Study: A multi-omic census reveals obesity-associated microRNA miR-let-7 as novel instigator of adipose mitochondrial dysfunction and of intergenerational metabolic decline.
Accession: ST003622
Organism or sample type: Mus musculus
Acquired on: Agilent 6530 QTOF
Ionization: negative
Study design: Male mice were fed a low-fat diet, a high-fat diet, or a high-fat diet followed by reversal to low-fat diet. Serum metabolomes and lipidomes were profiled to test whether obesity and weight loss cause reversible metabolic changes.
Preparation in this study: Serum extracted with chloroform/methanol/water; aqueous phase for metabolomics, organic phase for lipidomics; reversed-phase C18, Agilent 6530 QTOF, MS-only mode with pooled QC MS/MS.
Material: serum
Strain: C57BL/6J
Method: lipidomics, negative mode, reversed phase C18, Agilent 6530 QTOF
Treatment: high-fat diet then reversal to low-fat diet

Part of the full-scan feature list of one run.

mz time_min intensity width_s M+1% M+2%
475.208 5.93 1.3e3 6 - -
1108.599 5.93 1.3e3 9 70 -
751.545 5.94 3.3e3 8 - -
817.639 5.95 3.4e3 9 - -
900.613 5.95 1.6e3 5 - -
1027.601 5.95 1.5e3 11 - -
1056.611 5.95 1.2e3 9 60 -
489.395 5.96 3.4e3 8 44 -
736.529 5.96 1.8e3 14 - -
269.092 5.96 1.8e3 8 - -
353.214 5.96 1.3e3 10 - -
886.611 5.96 1.3e3 12 61 -
202.034 5.96 1.2e3 13 - -
283.031 5.97 2.1e3 8 - -
840.605 5.97 1.3e3 3 - -
918.622 5.97 3.5e3 7 - -
1033.617 5.97 3.2e3 10 - -
906.555 5.97 1.3e3 5 - -
800.625 5.98 2.0e3 6 58 -
1114.614 5.98 1.9e3 7 58 -
740.603 5.98 1.9e3 6 46 -
772.624 5.99 3.0e3 5 68 -
217.122 5.99 2.0e3 9 - -
288.015 5.99 1.7e3 9 - -
1009.617 5.99 1.4e3 12 - -
195.083 5.99 1.3e3 5 - -
919.625 6.00 2.2e3 7 71 -
1058.629 6.00 1.2e3 6 54 -
976.623 6.01 3.2e3 7 51 -
622.539 6.01 1.9e3 7 46 -
761.533 6.01 1.7e3 13 - -
309.177 6.01 1.6e3 9 - -
984.608 6.01 1.2e3 6 - -
369.302 6.02 3.2e3 7 - -
283.036 6.02 2.1e3 3 - -
467.406 6.02 1.2e3 3 - -
902.602 6.02 3.0e3 8 61 36
925.657 6.02 2.4e3 6 - -
637.469 6.02 1.8e3 7 53 -
874.585 6.03 1.6e3 5 - -
225.010 6.03 1.5e3 7 - -
597.353 6.03 1.2e3 8 - -
771.609 6.03 1.2e3 6 - -
291.009 6.04 2.4e3 7 - -
269.248 6.04 1.7e3 8 - -
209.006 6.04 1.5e3 15 - -
341.112 6.04 1.4e3 10 - -
223.140 6.05 1.7e3 4 - -
1006.539 6.05 1.1e3 6 - -
770.601 6.06 2.4e3 9 - -
878.574 6.06 1.5e3 3 - -
760.529 6.07 3.4e3 13 - -
1012.551 6.07 2.7e3 5 57 -
830.531 6.07 1.7e3 3 - -
475.212 6.07 1.6e3 33 - -
393.373 6.07 1.5e3 9 - -
195.086 6.07 1.3e3 4 - -
775.567 6.07 1.3e3 9 - -
1189.754 6.07 1.2e3 7 - -
369.363 6.07 1.2e3 4 - -
381.299 6.07 1.1e3 14 - -
1028.612 6.08 2.3e3 8 58 38
642.567 6.08 2.1e3 8 53 -
798.643 6.09 2.5e3 6 56 -
826.638 6.09 2.4e3 6 63 34
1116.631 6.09 2.2e3 8 62 27
1110.612 6.09 1.6e3 8 68 -
874.602 6.09 1.2e3 3 - -
1035.631 6.10 3.3e3 9 41 -
219.008 6.10 1.4e3 7 - -
1192.616 6.10 1.4e3 8 64 -
782.534 6.10 1.3e3 9 79 -
473.638 6.10 1.1e3 8 - -
796.584 6.11 2.5e3 7 58 -
300.011 6.11 1.9e3 18 - -
856.615 6.11 1.7e3 9 - -
582.546 6.11 1.2e3 7 - -
864.565 6.11 1.1e3 6 - -
277.184 6.11 2.5e3 2 - -
269.089 6.11 2.2e3 7 - -
450.365 6.11 1.5e3 15 - -
269.095 6.12 1.9e3 4 - -
341.114 6.12 1.6e3 6 - -
375.180 6.13 3.1e3 72 - -
288.028 6.13 1.7e3 4 - -
340.125 6.13 1.5e3 13 - -
466.311 6.13 1.3e3 29 - -
762.539 6.14 1.8e3 17 - -
309.178 6.14 1.6e3 8 - -
610.540 6.14 1.5e3 7 44 -
595.541 6.15 1.3e3 10 - -
287.994 6.16 2.1e3 4 - -
217.121 6.16 2.1e3 3 - -
940.631 6.16 1.6e3 9 59 -
817.578 6.16 1.3e3 7 - -
565.448 6.16 2.8e3 6 35 -
925.657 6.16 2.4e3 7 - -
874.586 6.16 1.3e3 4 52 -
983.015 6.16 1.2e3 28 - -
702.543 6.17 3.5e3 9 46 -
